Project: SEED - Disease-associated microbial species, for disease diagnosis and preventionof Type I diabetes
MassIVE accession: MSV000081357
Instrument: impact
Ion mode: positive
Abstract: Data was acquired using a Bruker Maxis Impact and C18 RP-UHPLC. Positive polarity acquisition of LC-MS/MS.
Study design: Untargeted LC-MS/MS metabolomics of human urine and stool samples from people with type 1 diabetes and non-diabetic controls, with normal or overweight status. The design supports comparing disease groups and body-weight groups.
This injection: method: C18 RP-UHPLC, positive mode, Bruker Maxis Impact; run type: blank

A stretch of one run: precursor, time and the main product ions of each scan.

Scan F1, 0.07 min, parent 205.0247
strong (>30%): 84.9591 98.9861
medium (5-30%): 102.9703 105.0329 116.9961 120.9796 135.0074 138.9628 144.9923 153.0193 156.9741 163.0003 174.9856 181.0130 184.9695 197.0124
weak (<5%): 120.9526 179.0018

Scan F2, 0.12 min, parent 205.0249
strong (>30%): 84.9594 98.9866 116.9976 174.9855
medium (5-30%): 102.9699 105.0377 120.9563 120.9793 135.0067 138.9635 144.9930 153.0187 156.9733 163.0035 184.9686 197.0118
weak (<5%): 158.9877

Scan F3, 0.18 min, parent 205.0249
strong (>30%): 84.9597 98.9858 174.9851
medium (5-30%): 102.9700 105.0321 116.9976 120.9794 122.9678 135.0072 138.9630 144.9941 153.0202 156.9735 163.0042 176.9827 181.0153 184.9722 197.0123

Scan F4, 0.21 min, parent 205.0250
strong (>30%): 84.9601 98.9865 116.9975 174.9854
medium (5-30%): 102.9695 120.9822 135.0064 138.9638 138.9952 144.9920 153.0169 156.9763 163.0044 179.0039 181.0111 184.9710 200.9467
weak (<5%): 105.0420

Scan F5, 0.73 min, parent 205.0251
strong (>30%): 84.9594 98.9855 116.9983 174.9855
medium (5-30%): 102.9693 105.0351 122.9695 135.0074 144.9901 153.0198 156.9720 158.9853 160.9935 163.0041 179.0030 181.0112 184.9717 197.0138

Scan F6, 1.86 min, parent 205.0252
strong (>30%): 84.9593 98.9864 174.9851
medium (5-30%): 102.9719 105.0331 116.9983 120.9804 135.0062 138.9641 144.9927 156.9734 158.9889 160.9923 163.0019 178.9991 181.0133 184.9697 192.9529

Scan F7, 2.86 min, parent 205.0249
strong (>30%): 84.9592 98.9857 116.9976 174.9852
medium (5-30%): 102.9702 105.0353 120.9792 135.0076 144.9906 153.0183 156.9754 158.9894 163.0037 181.0174 184.9688 192.9592 192.9960 197.0127

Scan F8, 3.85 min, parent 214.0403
strong (>30%): 84.9601 92.0491 108.0446 133.9803 142.9843 156.0113 170.0551 194.0249 198.0195 212.0350
medium (5-30%): 80.0497 93.0563 102.9723 143.9884 161.0512 161.9947 172.0861 197.0114

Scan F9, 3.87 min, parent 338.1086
strong (>30%): 258.9641 276.9068 294.9186 308.9102 312.9217 338.1070
medium (5-30%): 156.0778 198.9998 217.0108 251.9413 259.9624 260.9534 276.9723 290.9008 295.9138 314.9297

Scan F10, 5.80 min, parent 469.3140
strong (>30%): 469.3137
medium (5-30%): 173.0781 259.1150 261.1333
weak (<5%): 171.0640

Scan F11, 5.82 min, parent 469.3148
strong (>30%): 259.1156 469.3142
medium (5-30%): 171.0639 215.0873
weak (<5%): 173.0773 260.1189 261.1244

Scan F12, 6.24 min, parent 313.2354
strong (>30%): 105.0344 149.0593
medium (5-30%): 98.9853 187.1135 313.2374
weak (<5%): 84.9610 116.9954 134.9648 150.0615 159.0197 250.9364

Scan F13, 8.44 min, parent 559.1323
strong (>30%): 559.1326
medium (5-30%): 240.9189
weak (<5%): 226.9496 330.8831

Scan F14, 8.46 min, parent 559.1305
strong (>30%): 559.1318
weak (<5%): 220.9381 240.9201 288.9201 348.8986 380.8282 450.8311

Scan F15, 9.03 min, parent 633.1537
strong (>30%): 633.1516
medium (5-30%): 158.9645 226.9506
weak (<5%): 322.8631 362.9300 390.8640

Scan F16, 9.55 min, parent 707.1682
strong (>30%): 707.1702
medium (5-30%): 226.9508 365.1371 366.1421 644.0057
weak (<5%): 158.9637 330.8893 337.1056 390.8416 430.8533 548.7736 645.0164

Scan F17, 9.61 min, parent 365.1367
strong (>30%): 90.9759 158.9653 365.1359
medium (5-30%): 184.8884 222.9080 226.9525 243.0963 300.8848

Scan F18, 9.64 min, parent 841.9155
strong (>30%): 841.9189
medium (5-30%): 226.9513 362.9274 430.9111
weak (<5%): 294.9414 380.2478 409.2615 467.3385 467.8369 496.3343 496.8295 525.3477 583.3940 588.7800

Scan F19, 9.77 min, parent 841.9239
strong (>30%): 841.9193
medium (5-30%): 226.9521 362.9261 365.1321 430.9147
weak (<5%): 158.9669 216.9216 294.9415 380.2619 467.3054

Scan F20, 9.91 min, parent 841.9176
strong (>30%): 841.9188
medium (5-30%): 226.9511 362.9249 430.9108
weak (<5%): 227.9552 294.9412 365.1313 447.2958 496.3306 524.8229 525.3483 554.3739 566.8843

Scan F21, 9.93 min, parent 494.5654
strong (>30%): 494.5668
medium (5-30%): 90.9762 158.9639 226.9538
weak (<5%): 184.8886 270.3143 492.5477

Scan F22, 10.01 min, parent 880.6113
strong (>30%): 880.6116
medium (5-30%): 226.9513 860.9279 861.2643 861.9383
weak (<5%): 90.9772 265.9674 469.9221 699.4708

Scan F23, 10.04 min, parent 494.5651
strong (>30%): 494.5675
medium (5-30%): 90.9767 158.9645 226.9503 492.5475
weak (<5%): 184.8868 242.2847 270.3178

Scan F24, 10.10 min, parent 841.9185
strong (>30%): 226.9514 841.9185
medium (5-30%): 362.9245 430.9093
weak (<5%): 90.9761 158.9606 216.9200 498.9025 524.8224 566.8903

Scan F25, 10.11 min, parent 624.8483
strong (>30%): 622.0272
medium (5-30%): 158.9624 216.9233 226.9511 540.0048 623.0303
weak (<5%): 393.9687 475.9914 477.9872 558.0200 621.4236 622.4260

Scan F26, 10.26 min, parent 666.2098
strong (>30%): 226.9513 666.2039
medium (5-30%): 90.9782 129.9865 158.9646 216.9234 256.9614 265.9615 663.4698

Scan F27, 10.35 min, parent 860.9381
strong (>30%): 860.9307
medium (5-30%): 226.9530 842.2537
weak (<5%): 90.9764 158.9618 175.1367 216.9254 380.2416 409.7806 438.2928 467.3128 554.3832 612.4158 841.5941 841.9255

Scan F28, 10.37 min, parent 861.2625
strong (>30%): 861.2623
medium (5-30%): 226.9489 841.5865
weak (<5%): 90.9746 158.9658 216.9212 256.9575 362.9249 380.7426 420.8839 467.3056 496.3300 496.8328 525.3465 554.3756 612.4111 841.9167 842.2465

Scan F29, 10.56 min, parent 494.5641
strong (>30%): 494.5669
medium (5-30%): 90.9752 158.9639 226.9537
weak (<5%): 242.2850 492.5495

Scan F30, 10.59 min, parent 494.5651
strong (>30%): 494.5654
medium (5-30%): 90.9766 158.9637 226.9501
weak (<5%): 120.9877 165.0118 184.8912 270.3158 492.5510
